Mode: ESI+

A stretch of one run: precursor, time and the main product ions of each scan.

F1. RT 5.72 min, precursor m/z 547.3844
**over 20%** 305.139	306.141	323.149
**up to 20%** 198.954	211.016	211.028	216.925	226.952	253.914	305.197	306.117	325.807	334.946	398.886	402.915	430.937	452.900	471.787	471.807	479.233	487.899	504.789

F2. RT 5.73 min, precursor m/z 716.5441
**over 20%** 200.947	226.952	278.896	288.925	435.322	435.355	442.873	713.672	713.692
**up to 20%** 226.964	304.233	371.767	436.330	443.875	458.989	477.911	504.861	513.406	518.835	581.848	713.646	714.596

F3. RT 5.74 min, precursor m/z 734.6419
**over 20%** 226.950
**up to 20%** 198.948	198.952	200.955	203.052	225.056	242.929	258.945	329.247	346.862	362.917	380.835	425.793	430.856	526.099	530.837	531.874	547.248	571.181	612.804	688.299	732.534

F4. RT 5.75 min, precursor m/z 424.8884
**over 20%** 220.934	226.954	232.903	239.145	240.151	245.121	288.922
**up to 20%** 203.074	204.961	218.911	222.926	228.967	241.901	263.131	272.898	276.906	286.918	289.919	297.002	357.155	367.129	377.987

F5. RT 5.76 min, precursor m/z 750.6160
**over 20%** 226.948
**up to 20%** 227.955	274.898	284.954	288.923	298.974	302.922	352.899	366.915	428.880	464.852	464.888	536.848	566.865	591.979	601.839	619.839	658.812	662.980	720.851	734.786	742.433

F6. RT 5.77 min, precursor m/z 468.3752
**over 20%** 225.056	226.953	262.927	283.177	284.178	288.914	288.925	294.913	330.918	398.898
**up to 20%** 196.153	220.941	250.919	265.070	272.903	284.936	286.943	305.948	310.946	331.916	373.811	414.769

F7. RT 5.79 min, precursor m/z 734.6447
**over 20%** 198.961	200.949	220.933	226.953	272.939	300.890	329.246	336.986	348.746	358.908	430.913	435.316	452.394	452.841	466.876	495.917	554.961	623.004	716.661
**up to 20%** 363.893	511.840	645.236

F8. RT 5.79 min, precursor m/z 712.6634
**over 20%** 226.952	292.299	293.283	310.310	311.312	328.320	676.662	694.670	695.678
**up to 20%** 200.953	280.300	282.322	293.307	294.289	298.309	310.341	312.318	328.350	329.325	385.384	404.908	695.701

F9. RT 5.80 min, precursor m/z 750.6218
**over 20%** 198.948	200.947	216.918	226.954	460.926	569.378	570.392
**up to 20%** 214.943	267.932	268.906	329.261	359.136	369.126	378.830	397.271	430.913	439.831	492.914	594.000	692.716	698.975	737.797

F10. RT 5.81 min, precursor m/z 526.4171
**over 20%** 226.958	327.203
**up to 20%** 198.954	226.947	234.863	262.916	270.876	275.891	288.920	294.193	302.953	312.057	316.022	324.888	370.928	432.258	447.803	447.955	469.346	509.442	523.603	526.411

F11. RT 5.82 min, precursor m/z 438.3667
**over 20%** 239.148
**up to 20%** 200.961	203.082	211.138	220.949	226.957	232.907	238.906	239.186	240.147	240.158	256.926	262.961	263.850	299.988	301.099	301.219	342.984	343.980	371.001	380.324	389.082

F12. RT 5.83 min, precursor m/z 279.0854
**over 20%** 201.046	219.057	220.065
**up to 20%** 197.007	198.014	202.049	203.071	208.942	215.945	219.091	219.111	219.176	220.041	221.011	223.031	240.940	245.137	246.287	249.193	260.153	261.179	277.142

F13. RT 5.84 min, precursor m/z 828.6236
**over 20%** 226.952	687.628	688.626
**up to 20%** 198.948	198.958	216.925	226.970	228.956	263.241	272.935	286.134	288.926	306.277	337.275	352.895	368.876	430.918	649.781	687.584	689.629	689.647	724.614

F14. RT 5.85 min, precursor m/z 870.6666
**over 20%** 226.951	734.656	734.675	735.665
**up to 20%** 199.990	226.982	242.916	242.927	293.986	306.898	346.887	400.699	403.902	425.401	443.319	447.101	586.421	608.472	609.493	666.795	735.684	739.824

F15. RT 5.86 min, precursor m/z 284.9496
**over 20%** 197.128	210.139	210.938	211.154	212.942	214.979	221.898	222.123	223.085	224.973	228.164	232.142	238.062	241.030	242.964	250.160	255.085	265.142	269.251	270.136	270.174	270.229

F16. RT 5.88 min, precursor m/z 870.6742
**over 20%** 226.951	362.924
**up to 20%** 200.963	218.917	242.922	260.929	281.911	330.840	350.896	363.017	420.888	423.893	468.881	472.906	502.332	525.885	598.851	602.886	608.479	734.662	735.662	841.382

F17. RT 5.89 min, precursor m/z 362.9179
**over 20%** 197.192	224.920	225.048	226.952	237.111	245.109	251.045	267.218	270.101	304.987	318.946	347.997	353.220
**up to 20%** 199.910	224.895	230.905	248.859	249.913	262.911	274.899	302.043	329.200

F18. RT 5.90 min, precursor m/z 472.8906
**over 20%** 200.952	226.950	294.921
**up to 20%** 198.928	208.883	220.891	226.887	227.030	254.894	266.923	280.901	285.249	292.982	294.900	298.933	321.936	331.925	336.929	364.864	457.174	459.285	470.349

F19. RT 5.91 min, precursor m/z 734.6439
**over 20%** 226.952	226.971
**up to 20%** 198.957	199.097	200.947	215.163	220.927	242.932	256.961	284.957	294.033	294.940	379.924	394.032	427.878	436.875	490.862	530.842	606.869	615.813	693.772	732.541

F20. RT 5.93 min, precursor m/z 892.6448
**over 20%** 226.951	242.935	288.918	362.924	687.634	834.610
**up to 20%** 207.028	216.923	226.980	244.949	288.937	300.896	329.233	329.247	424.895	430.913	628.854	688.634	710.599	710.622	833.600	833.622

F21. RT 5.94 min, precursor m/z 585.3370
**over 20%** 212.945	226.951	286.950	294.940	362.866	363.937
**up to 20%** 200.955	246.943	287.926	303.220	306.071	310.915	310.928	314.928	334.901	361.022	362.958	364.872	371.223	389.958	463.820	575.935

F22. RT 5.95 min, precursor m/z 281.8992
**over 20%** 202.050	203.074	250.179	280.096
**up to 20%** 195.125	198.950	201.046	201.928	205.015	205.080	208.062	209.117	209.159	211.922	219.056	221.091	222.902	225.074	225.131	236.986	244.900	253.135

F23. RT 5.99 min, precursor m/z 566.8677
**over 20%** 225.057	226.951	362.926	430.910
**up to 20%** 198.959	225.061	226.964	242.933	294.940	294.953	296.865	302.906	309.291	336.934	361.029	362.864	364.927	371.171	371.228	408.973	463.810	520.872

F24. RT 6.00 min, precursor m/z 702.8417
**over 20%** 220.937	226.949	430.908
**up to 20%** 225.048	242.924	249.179	284.959	294.941	316.978	362.907	430.839	430.885	442.851	449.284	498.883	525.867	564.829	566.877	589.710	592.956	629.989	688.476

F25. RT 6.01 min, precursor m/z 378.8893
**over 20%** 195.123	203.071	215.910	226.897	236.901	239.149	242.924	242.935	250.093	251.093	280.869	283.225	336.971	337.980
**up to 20%** 197.898	218.868	240.919	283.981	285.001	301.801	326.896	338.981

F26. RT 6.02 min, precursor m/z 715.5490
**over 20%** 435.324	436.328
**up to 20%** 198.956	226.954	253.201	283.265	288.918	303.227	304.226	304.968	343.008	362.924	362.934	362.939	392.931	426.844	430.910	435.377	436.898	453.327	476.351	713.540

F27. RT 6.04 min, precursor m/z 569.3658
**over 20%** 225.057	226.954	288.924	300.900	362.924	371.232	471.796
**up to 20%** 220.936	232.943	242.914	267.930	294.930	294.947	322.986	376.914	385.981	388.923	457.259	484.870	487.796	487.814	495.836

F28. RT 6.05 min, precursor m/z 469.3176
**over 20%** 198.957	226.893	245.111	245.124	265.185	268.904	275.910	283.173	284.213	288.924	289.828	289.911	294.924	298.814	304.887	313.807	322.888	330.907	331.922	340.884	413.266	451.328

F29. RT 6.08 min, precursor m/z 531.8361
**over 20%** 194.935	226.953	268.814	285.811	290.794	301.812	301.823	316.793	318.800	327.026	334.809	336.803	337.803	343.818	354.813	381.802	453.793	467.832	471.797	471.818	471.864	489.804

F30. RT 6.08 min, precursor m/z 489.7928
**over 20%** 200.956	216.921	220.932	221.130	226.954	227.035	240.954	283.803	284.958	285.001	288.924	288.949	296.807	297.260	314.801	330.816	375.785	380.865	381.802	415.849	422.887	471.785
